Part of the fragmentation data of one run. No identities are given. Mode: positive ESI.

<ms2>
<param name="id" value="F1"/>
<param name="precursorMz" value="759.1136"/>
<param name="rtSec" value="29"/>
<mz>121.0644 122.0694 138.0905 139.0976 176.0651 182.0840 204.0639 226.0464 477.9875 540.0022 622.0285 623.0327 624.0310</mz>
<i>36 3 14 1 2 1 2 1 1 3 100 15 3</i>
</ms2>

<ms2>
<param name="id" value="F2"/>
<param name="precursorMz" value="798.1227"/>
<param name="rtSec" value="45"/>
<mz>132.0464 132.0812 142.0642 159.0924 160.0759 161.0792 162.0815 177.1024 178.1054 290.0848 622.0295 713.9179</mz>
<i>2 5 2 10 90 14 2 100 12 1 6 1</i>
</ms2>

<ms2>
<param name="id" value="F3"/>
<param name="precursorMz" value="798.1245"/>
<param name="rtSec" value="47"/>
<mz>130.0661 132.0437 132.0806 148.0750 159.0920 160.0757 161.0792 162.0842 177.1024 178.1048 210.0469 275.0741 622.0265</mz>
<i>1 3 3 3 10 100 14 2 92 17 2 2 7</i>
</ms2>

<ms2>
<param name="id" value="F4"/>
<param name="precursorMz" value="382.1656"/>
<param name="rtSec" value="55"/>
<mz>84.9598 136.0728 138.0220 140.0693 156.0327 174.0436 184.0282 185.0315 192.0544 202.0389 203.0414 204.0412 220.0488 221.0501 255.0989 283.0952 283.1269 301.1043</mz>
<i>9 3 5 3 12 11 100 4 8 92 4 2 31 3 2 12 2 5</i>
</ms2>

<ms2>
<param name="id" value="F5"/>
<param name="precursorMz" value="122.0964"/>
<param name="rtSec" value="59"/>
<mz>77.0390 78.0440 79.0542 81.0353 95.0493 103.0541 104.0561 105.0450 105.0698 106.0716</mz>
<i>46 7 43 5 8 82 5 13 100 12</i>
</ms2>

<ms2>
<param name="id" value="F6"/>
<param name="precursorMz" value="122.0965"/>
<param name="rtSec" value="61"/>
<mz>77.0390 78.0435 79.0543 80.0581 81.0337 95.0492 102.0474 103.0541 104.0592 105.0453 105.0700 106.0496 106.0731</mz>
<i>33 2 33 2 2 8 3 76 11 8 100 1 12</i>
</ms2>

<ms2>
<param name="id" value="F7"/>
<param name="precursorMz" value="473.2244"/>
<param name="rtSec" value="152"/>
<mz>116.0703 167.0814 195.0771 196.0798 213.0867 223.0713 224.0721 232.1428 294.1451 322.1426</mz>
<i>17 4 79 7 4 100 11 4 16 6</i>
</ms2>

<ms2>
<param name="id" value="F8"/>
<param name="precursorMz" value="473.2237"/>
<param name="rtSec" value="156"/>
<mz>116.0698 120.0422 122.0576 161.0713 166.0492 173.0918 195.0763 196.0777 213.0844 223.0712 224.0736 232.1460 233.1447 241.0782 245.1082 260.1375 294.1440 295.1476 322.1388 323.1378 343.0986 345.1312</mz>
<i>15 2 2 4 2 2 75 7 3 100 16 2 2 3 2 3 13 2 7 2 2 3</i>
</ms2>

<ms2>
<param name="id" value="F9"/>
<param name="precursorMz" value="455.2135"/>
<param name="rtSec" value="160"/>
<mz>70.0648 72.0799 116.0705 120.0431 122.0590 129.0998 133.0800 149.0705 161.0704 166.0499 167.0856 179.0817 195.0762 196.0792 213.0901 223.0718 224.0739 232.1423 276.1375 294.1437 295.1478 322.1407</mz>
<i>2 1 12 2 1 1 1 2 2 5 2 2 67 9 2 100 10 2 1 7 2 6</i>
</ms2>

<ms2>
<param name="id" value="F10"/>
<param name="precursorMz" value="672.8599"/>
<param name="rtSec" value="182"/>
<mz>115.0885 143.0827 147.1111 169.0952 200.1391 218.1506 230.1128 259.1033 285.1564 344.1941 356.1602 372.1871 384.1526 401.1797 414.2722 443.2252 447.2552 473.2409 486.2670 497.2331 501.2326 514.2594</mz>
<i>40 50 30 25 27 33 25 100 32 25 44 38 45 40 41 24 25 25 25 31 25 80</i>
</ms2>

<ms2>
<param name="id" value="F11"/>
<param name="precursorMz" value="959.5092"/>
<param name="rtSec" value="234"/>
<mz>86.0981 101.0719 216.1008 217.1012 228.1343 234.1227 246.1447 262.1182 295.1402 313.1526 329.1834 333.1786 375.2030 412.2221 413.2044 430.2293 431.2317 432.2375 543.3187 744.3959 758.4062 959.5036</mz>
<i>3 4 11 3 9 6 12 8 9 17 4 5 7 7 4 100 21 5 7 4 3 5</i>
</ms2>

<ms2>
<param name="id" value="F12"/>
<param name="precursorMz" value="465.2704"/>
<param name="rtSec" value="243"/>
<mz>86.0968 104.0528 107.0866 120.0802 124.0871 126.1034 130.0638 133.0320 137.0512 150.0587 180.1028 185.1686 197.1406 206.0919 213.1614 241.1288 269.1893 283.1405 285.1603 343.1648 344.1729 345.1790</mz>
<i>5 2 2 6 2 2 2 6 3 10 2 3 3 2 3 5 2 2 13 17 100 16</i>
</ms2>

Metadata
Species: Acinonyx jubatus
Mass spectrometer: maXis
Material: feces
Time: DAY 21
Health: healthy
Treatment: diet change to new meat diet
Method: C18 positive ESI maXis
Project: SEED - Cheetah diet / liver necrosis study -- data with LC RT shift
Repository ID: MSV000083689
